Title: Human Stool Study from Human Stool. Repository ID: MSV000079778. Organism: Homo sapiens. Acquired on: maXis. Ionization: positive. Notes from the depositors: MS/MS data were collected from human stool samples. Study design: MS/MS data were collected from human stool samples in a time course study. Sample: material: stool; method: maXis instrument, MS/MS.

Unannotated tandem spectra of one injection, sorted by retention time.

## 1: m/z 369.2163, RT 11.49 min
Abundant (> 25 %): 369.213
Less abundant (5–25 %): 110.072; 110.851; 119.087; 120.085; 122.975; 128.057; 131.007; 137.136; 145.028; 151.082; 152.971; 156.010; 161.057; 162.984; 166.028; 173.015; 179.044; 191.004; 192.063; 198.063; 198.966; 203.022; 216.992; 217.997; 235.001; 245.130; 253.020; 254.001; 268.275; 305.736; 314.882; 327.238; 329.249; 333.077; 339.156

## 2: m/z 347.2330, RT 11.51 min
Abundant (> 25 %): 105.002; 133.034; 143.019
Less abundant (5–25 %): 89.008; 91.863; 106.000; 110.103; 115.025; 117.020; 119.022; 123.114; 125.061; 130.864; 135.027; 138.043; 141.056; 144.025; 145.026; 153.126; 159.122; 161.029; 163.154; 167.015; 171.148; 184.884; 187.126; 217.982; 241.120; 287.240; 287.906; 303.249; 309.219; 312.164; 328.143; 329.217; 341.102

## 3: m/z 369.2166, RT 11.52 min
Abundant (> 25 %): 369.217
Less abundant (5–25 %): 94.072; 105.003; 107.090; 137.061; 141.966; 142.025; 161.134; 162.974; 172.120; 172.989; 175.029; 190.977; 191.948; 193.980; 199.037; 200.977; 201.160; 209.057; 215.113; 215.183; 216.984; 218.987; 221.075; 230.166; 236.989; 251.123; 254.889; 310.232; 311.080; 327.234; 328.227; 329.198; 343.150; 365.166; 367.210

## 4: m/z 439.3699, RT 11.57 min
Abundant (> 25 %): 119.089; 149.135; 189.168; 191.185; 201.167; 203.183; 205.202
Less abundant (5–25 %): 95.089; 107.088; 109.103; 121.104; 123.120; 133.105; 135.120; 137.135; 147.121; 153.094; 161.138; 163.151; 167.115; 173.138; 175.154; 179.114; 179.140; 190.172; 202.175; 204.189; 207.176; 215.183; 217.200; 221.199; 229.203; 247.174; 249.189; 261.193; 439.371

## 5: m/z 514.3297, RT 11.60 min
Abundant (> 25 %): 134.063; 160.043; 178.054; 238.075; 242.124; 354.257; 372.266; 373.274; 394.278; 412.297; 494.345; 514.330
Less abundant (5–25 %): 133.108; 135.122; 136.038; 161.042; 161.070; 174.053; 179.060; 228.145; 230.158; 239.076; 239.089; 258.159; 260.133; 309.146; 327.171; 341.289; 355.258; 413.287; 454.309; 472.342; 474.352; 475.252; 476.263; 496.302

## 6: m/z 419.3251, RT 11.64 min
Abundant (> 25 %): 165.095
Less abundant (5–25 %): 137.100; 149.098; 166.099
Low abundance (≤ 5 %): 121.109; 122.077; 164.090; 384.065; 400.297

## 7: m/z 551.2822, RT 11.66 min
Abundant (> 25 %): 551.279
Less abundant (5–25 %): 495.294; 523.281; 524.286; 549.265
Low abundance (≤ 5 %): 217.159; 239.155; 303.011; 321.944; 343.851; 356.231; 367.274; 421.209; 421.257; 422.267; 435.240; 436.259; 449.239; 450.246; 451.217; 461.206; 463.224; 477.236; 479.296; 489.380; 491.252; 494.184; 494.244; 521.252; 522.273; 523.388; 525.287; 531.269; 531.400; 533.264; 543.556

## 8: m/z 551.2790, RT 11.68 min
Abundant (> 25 %): 523.282; 551.280
Less abundant (5–25 %): 463.225; 495.288; 524.287
Low abundance (≤ 5 %): 172.117; 393.224; 421.217; 421.251; 422.254; 423.263; 424.275; 435.233; 436.227; 436.264; 448.201; 450.248; 451.268; 463.312; 464.225; 477.243; 478.253; 478.267; 494.245; 496.296; 505.282; 506.297; 508.277; 522.250; 522.263; 525.293; 532.330; 533.275; 549.271

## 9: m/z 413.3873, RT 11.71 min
Abundant (> 25 %): 149.099; 189.131
Less abundant (5–25 %): 150.103; 174.107; 190.136; 203.147
Low abundance (≤ 5 %): 135.118

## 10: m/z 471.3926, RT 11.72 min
Abundant (> 25 %): 471.395
Less abundant (5–25 %): 105.927; 116.019; 127.056; 135.123; 137.101; 137.131; 141.067; 160.041; 177.063; 178.051; 179.079; 179.108; 180.104; 189.054; 189.179; 196.064; 199.040; 209.046; 209.080; 209.152; 217.135; 224.138; 231.111; 247.239; 253.099; 270.961; 277.237; 279.097; 286.117; 317.087; 375.263; 404.211; 410.131; 435.279; 450.788

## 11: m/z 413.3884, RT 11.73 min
Abundant (> 25 %): 149.100; 189.131
Less abundant (5–25 %): 121.104; 150.102; 175.116; 190.134; 203.148
Low abundance (≤ 5 %): 105.070

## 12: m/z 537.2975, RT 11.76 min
Abundant (> 25 %): 509.304; 537.297
Less abundant (5–25 %): 407.229; 435.259; 437.276; 508.263; 510.307; 511.310; 521.263; 522.277
Low abundance (≤ 5 %): 98.978; 115.100; 135.090; 184.095; 206.101; 269.222; 322.336; 327.243; 357.240; 373.359; 392.223; 421.252; 423.256; 436.262; 438.274; 449.249; 451.016; 457.366; 463.262; 465.287; 465.317; 466.309; 466.994; 494.272; 507.237; 535.304

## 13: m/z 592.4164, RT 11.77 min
Abundant (> 25 %): 575.403; 592.409
Less abundant (5–25 %): 95.089; 124.142; 131.086; 131.106; 133.111; 135.118; 142.950; 145.100; 161.140; 166.054; 172.986; 180.070; 180.105; 189.167; 191.177; 205.198; 206.086; 233.206; 248.202; 251.192; 252.088; 264.932; 297.235; 298.157; 311.255; 356.042; 358.037; 376.079; 418.291; 423.355; 459.323; 566.254; 574.390; 576.424

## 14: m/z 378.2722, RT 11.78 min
Abundant (> 25 %): 136.043; 360.261; 378.273
Less abundant (5–25 %): 108.047; 109.105; 110.065; 125.127; 137.044; 138.056; 154.050; 164.035; 192.064; 225.224; 248.140; 361.269
Low abundance (≤ 5 %): 123.119; 137.134; 206.082; 207.098; 220.106; 334.281

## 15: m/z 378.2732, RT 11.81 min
Abundant (> 25 %): 136.042; 378.272
Less abundant (5–25 %): 108.047; 109.102; 137.046; 154.052; 220.099; 225.227; 334.280; 360.260; 361.271

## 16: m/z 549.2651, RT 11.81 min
Abundant (> 25 %): 549.263
Less abundant (5–25 %): 521.262
Low abundance (≤ 5 %): 162.099; 365.755; 373.874; 377.067; 421.213; 434.260; 436.227; 447.225; 449.284; 462.245; 463.239; 475.226; 476.223; 476.250; 478.293; 489.239; 490.253; 491.236; 492.098; 492.257; 493.262; 495.298; 506.233; 509.259; 510.076; 511.111; 520.207; 522.276; 523.280; 529.427; 534.349; 535.218; 540.150; 547.559

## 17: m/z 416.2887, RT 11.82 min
Abundant (> 25 %): 136.042; 147.117; 152.038; 154.055; 180.031; 204.072
Less abundant (5–25 %): 105.072; 106.030; 107.088; 108.048; 109.104; 133.101; 134.026; 137.049; 137.098; 149.098; 150.102; 155.052; 161.136; 188.038; 206.128; 218.085; 219.087; 232.098; 245.233; 246.117; 250.114; 260.135; 274.152; 276.126; 278.145; 319.182; 320.198; 334.210; 398.283; 416.284

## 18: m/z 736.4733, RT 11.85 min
Abundant (> 25 %): 162.028; 165.095; 179.051; 308.096
Less abundant (5–25 %): 129.053; 136.968; 151.148; 163.030; 164.028; 166.097; 170.026; 178.059; 180.101; 181.046; 189.168; 205.127; 215.060; 233.064; 234.076; 256.106; 291.074; 296.109; 300.169; 309.101; 310.095; 310.681; 311.085; 333.239; 340.178; 404.807; 409.210; 417.089; 437.284; 545.128; 612.383; 617.346

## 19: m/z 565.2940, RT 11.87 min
Abundant (> 25 %): 565.292
Less abundant (5–25 %): 61.901; 107.087; 151.153; 159.099; 163.126; 169.041; 174.060; 185.130; 194.058; 249.271; 277.160; 285.012; 291.193; 294.005; 303.263; 328.241; 348.210; 349.104; 353.120; 379.306; 392.240; 400.694; 405.223; 481.286; 483.332; 487.670; 506.275; 507.108; 507.219; 507.255; 507.377; 535.239; 535.278; 536.272; 549.266

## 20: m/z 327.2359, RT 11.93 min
Abundant (> 25 %): 327.236
Less abundant (5–25 %): 95.085; 109.100; 110.111; 119.087; 121.107; 137.061; 140.987; 151.038; 173.164; 189.113; 199.054; 201.033; 207.135; 210.064; 215.895; 217.894; 221.882; 227.055; 229.163; 244.082; 244.887; 246.055; 251.921; 256.055; 261.909; 265.038; 267.097; 268.867; 270.105; 272.885; 277.074; 284.811; 285.285; 311.087; 325.219

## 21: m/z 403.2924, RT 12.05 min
Abundant (> 25 %): 403.292
Less abundant (5–25 %): 101.077; 108.056; 117.072; 123.119; 130.076; 133.071; 133.110; 138.062; 150.982; 152.031; 164.992; 171.011; 171.115; 171.138; 175.124; 190.104; 190.143; 200.130; 201.025; 217.053; 218.079; 220.021; 224.040; 232.124; 237.090; 260.252; 275.040; 277.168; 282.087; 333.945; 355.244; 355.788; 359.310; 387.362; 401.349

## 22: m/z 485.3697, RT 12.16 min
Abundant (> 25 %): 485.372
Less abundant (5–25 %): 63.919; 95.083; 126.895; 128.032; 144.091; 145.023; 147.121; 165.098; 169.020; 171.029; 177.168; 209.093; 248.083; 272.065; 275.116; 289.828; 303.913; 313.159; 328.273; 337.203; 380.033; 386.274; 387.999; 389.116; 410.240; 423.388; 435.776; 440.762; 465.332; 466.334; 468.314; 469.286; 469.855; 483.363; 483.421

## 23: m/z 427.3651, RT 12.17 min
Abundant (> 25 %): 165.093
Less abundant (5–25 %): 88.952; 95.089; 105.071; 107.086; 114.976; 135.122; 149.099; 151.083; 159.118; 163.116; 163.152; 166.093; 172.992; 173.136; 175.082; 175.117; 175.150; 177.093; 177.130; 177.164; 178.100; 187.119; 187.146; 188.158; 191.109; 201.132; 201.172; 202.162; 203.017; 205.124; 219.151; 231.137; 269.237; 324.347; 337.269

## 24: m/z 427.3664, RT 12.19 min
Abundant (> 25 %): 165.094
Less abundant (5–25 %): 119.087; 137.097; 149.100; 159.121; 161.099; 163.117; 166.098; 177.095; 187.154; 189.135; 190.105; 191.112; 192.115; 202.100; 203.143; 205.126; 219.140; 231.142; 409.355
Low abundance (≤ 5 %): 163.151; 173.096; 177.166; 187.115; 199.152; 201.128; 217.128; 233.157; 244.219

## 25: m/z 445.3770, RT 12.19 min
Abundant (> 25 %): 149.099; 165.095; 166.099; 205.126
Less abundant (5–25 %): 105.070; 109.105; 119.089; 121.106; 137.097; 137.137; 139.079; 150.100; 151.081; 163.117; 171.122; 173.104; 175.114; 177.096; 179.108; 185.137; 189.127; 190.101; 191.116; 191.181; 201.130; 203.111; 204.117; 204.147; 206.125; 219.140; 229.168; 231.140; 399.331; 427.369; 428.366; 445.380

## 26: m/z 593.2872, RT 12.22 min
Abundant (> 25 %): 593.287
Less abundant (5–25 %): 489.279; 533.264; 534.267
Low abundance (≤ 5 %): 153.003; 179.184; 185.012; 256.944; 263.183; 284.877; 293.125; 316.116; 328.135; 375.215; 455.258; 460.349; 461.260; 473.717; 475.242; 491.251; 493.274; 496.221; 505.281; 506.265; 511.044; 524.846; 527.468; 531.901; 533.093; 533.360; 534.357; 535.278; 535.367; 550.297; 588.886; 591.394

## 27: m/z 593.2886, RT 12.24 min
Abundant (> 25 %): 593.289
Less abundant (5–25 %): 221.056; 346.793; 489.272; 533.266; 534.257; 575.719
Low abundance (≤ 5 %): 138.131; 166.050; 212.861; 232.093; 255.129; 256.092; 279.222; 281.072; 294.164; 299.153; 309.822; 321.272; 338.280; 345.240; 350.962; 364.132; 415.347; 426.300; 440.126; 450.352; 473.995; 474.237; 474.977; 482.248; 490.273; 518.245; 574.165; 575.342; 591.347

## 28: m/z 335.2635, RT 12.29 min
Abundant (> 25 %): 335.264
Less abundant (5–25 %): 51.011; 93.040; 149.029; 150.030; 163.077; 165.168; 168.875; 171.000; 187.999; 193.974; 200.898; 203.884; 244.120; 246.233; 255.085; 265.077; 272.885; 282.133; 289.222; 289.249; 297.204; 331.294
Low abundance (≤ 5 %): 95.085; 124.049; 149.070; 173.010; 184.198; 197.009; 199.071; 243.118; 263.174; 277.723; 295.069; 317.090; 333.268

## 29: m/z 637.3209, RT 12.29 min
Abundant (> 25 %): 337.032; 393.095; 525.192; 581.255; 582.260; 637.323
Less abundant (5–25 %): 147.120; 239.049; 327.233; 338.033; 394.098; 469.128; 526.195; 583.259
Low abundance (≤ 5 %): 527.194

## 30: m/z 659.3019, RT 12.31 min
Abundant (> 25 %): 659.303
Less abundant (5–25 %): 155.028; 170.104; 180.099; 213.146; 271.999; 300.107; 305.239; 331.127; 335.264; 336.266; 341.175; 346.372; 351.251; 353.175; 430.941; 440.180; 451.497; 458.250; 491.169; 494.147; 503.292; 505.278; 513.295; 516.375; 525.189; 528.120; 529.178; 583.254; 602.530; 639.335; 640.349
Low abundance (≤ 5 %): 303.034; 314.085; 347.293; 468.154

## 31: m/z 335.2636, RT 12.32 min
Abundant (> 25 %): 335.260
Less abundant (5–25 %): 107.091; 137.138; 146.143; 149.021; 149.140; 151.084; 159.116; 163.146; 179.126; 186.883; 187.939; 191.152; 199.062; 202.880; 227.094; 227.903; 233.091; 238.865; 241.094; 242.046; 253.159; 254.865; 261.092; 262.185; 263.123; 266.130; 275.241; 277.879; 290.223; 307.169; 313.246; 317.165; 331.268; 333.290; 333.410

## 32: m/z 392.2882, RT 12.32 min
Abundant (> 25 %): 136.042; 392.288
Less abundant (5–25 %): 108.047; 110.063; 137.046; 138.057; 154.052; 374.276
Low abundance (≤ 5 %): 109.103; 239.242; 348.293; 375.280

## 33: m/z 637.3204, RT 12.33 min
Abundant (> 25 %): 327.236; 335.263; 337.031; 393.094; 525.193; 581.256; 582.262; 637.318
Less abundant (5–25 %): 141.066; 147.121; 239.051; 336.267; 337.107; 338.030; 394.090; 395.093; 413.057; 469.125; 526.196; 583.256
Low abundance (≤ 5 %): 129.076; 136.048; 189.159; 193.006; 227.055; 295.118; 309.798; 325.236; 328.236; 393.208; 448.141; 503.131; 525.266; 525.316; 582.589

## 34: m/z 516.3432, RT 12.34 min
Abundant (> 25 %): 134.063; 160.042; 178.053; 238.073
Less abundant (5–25 %): 104.048; 132.046; 161.045; 179.055; 196.065; 197.074; 374.277
Low abundance (≤ 5 %): 176.074

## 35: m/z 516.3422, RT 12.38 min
Abundant (> 25 %): 160.043; 178.054; 238.076
Less abundant (5–25 %): 104.053; 116.057; 117.055; 119.081; 120.846; 132.048; 134.063; 135.066; 154.055; 161.040; 161.131; 162.066; 165.094; 179.054; 189.167; 196.062; 211.073; 233.230; 294.134; 306.142; 311.163; 311.265; 313.095; 316.010; 327.218; 342.306; 345.144; 360.187; 404.260; 424.287; 446.971; 484.412; 495.350

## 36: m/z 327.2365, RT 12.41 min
Abundant (> 25 %): 327.236
Less abundant (5–25 %): 96.080; 98.958; 101.099; 105.068; 124.974; 131.084; 135.972; 137.094; 139.997; 144.146; 151.079; 154.030; 159.161; 165.165; 166.161; 169.874; 171.010; 173.088; 174.046; 181.081; 204.026; 207.132; 226.172; 230.874; 233.899; 237.142; 253.918; 256.911; 264.075; 279.262; 286.298; 288.138; 315.213; 324.706; 325.227

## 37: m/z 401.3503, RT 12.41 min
Abundant (> 25 %): 137.063; 177.094; 191.111
Less abundant (5–25 %): 109.068; 135.087; 138.070; 163.079; 176.989; 178.094; 189.129; 192.113; 201.056; 202.131; 224.067; 399.306
Low abundance (≤ 5 %): 100.961; 107.085; 125.135; 130.968; 141.959; 149.097; 151.079; 165.092; 174.995; 188.974; 217.038; 225.124; 244.073; 249.067; 271.137; 314.123; 319.178; 320.749; 359.181; 371.199; 381.301

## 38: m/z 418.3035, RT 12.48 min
Abundant (> 25 %): 136.042; 154.052; 418.304
Less abundant (5–25 %): 95.088; 108.046; 109.104; 110.064; 111.079; 134.025; 135.116; 137.045; 138.058; 152.036; 155.058; 161.136; 180.030; 204.067; 218.086; 220.098; 232.103; 234.117; 236.096; 246.114; 247.245; 250.113; 260.134; 264.125; 273.226; 274.148; 278.143; 320.183; 330.215; 334.208; 372.300; 400.290; 401.292

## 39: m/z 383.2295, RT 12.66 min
Abundant (> 25 %): 383.229
Less abundant (5–25 %): 87.976; 109.106; 111.083; 111.117; 121.109; 125.095; 149.135; 153.129; 169.032; 184.165; 201.026; 231.088; 276.065; 289.911; 296.100; 303.314; 322.333; 339.351; 367.176; 381.276
Low abundance (≤ 5 %): 86.114; 100.074; 139.147; 152.145; 153.017; 160.050; 160.998; 177.885; 208.082; 243.076; 264.051; 304.834; 325.870; 339.699; 340.194

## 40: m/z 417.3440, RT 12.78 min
Abundant (> 25 %): 151.078
Less abundant (5–25 %): 93.074; 108.050; 121.101; 123.081; 133.106; 134.021; 135.119; 136.040; 147.120; 152.081; 154.055; 161.136; 163.117; 176.083; 177.087; 191.110; 193.053; 205.125; 255.214; 256.215; 273.225; 274.145; 274.229; 295.139
Low abundance (≤ 5 %): 51.972; 94.066; 103.053; 123.120; 142.133; 143.102; 173.127; 177.167; 232.124; 315.159; 355.243
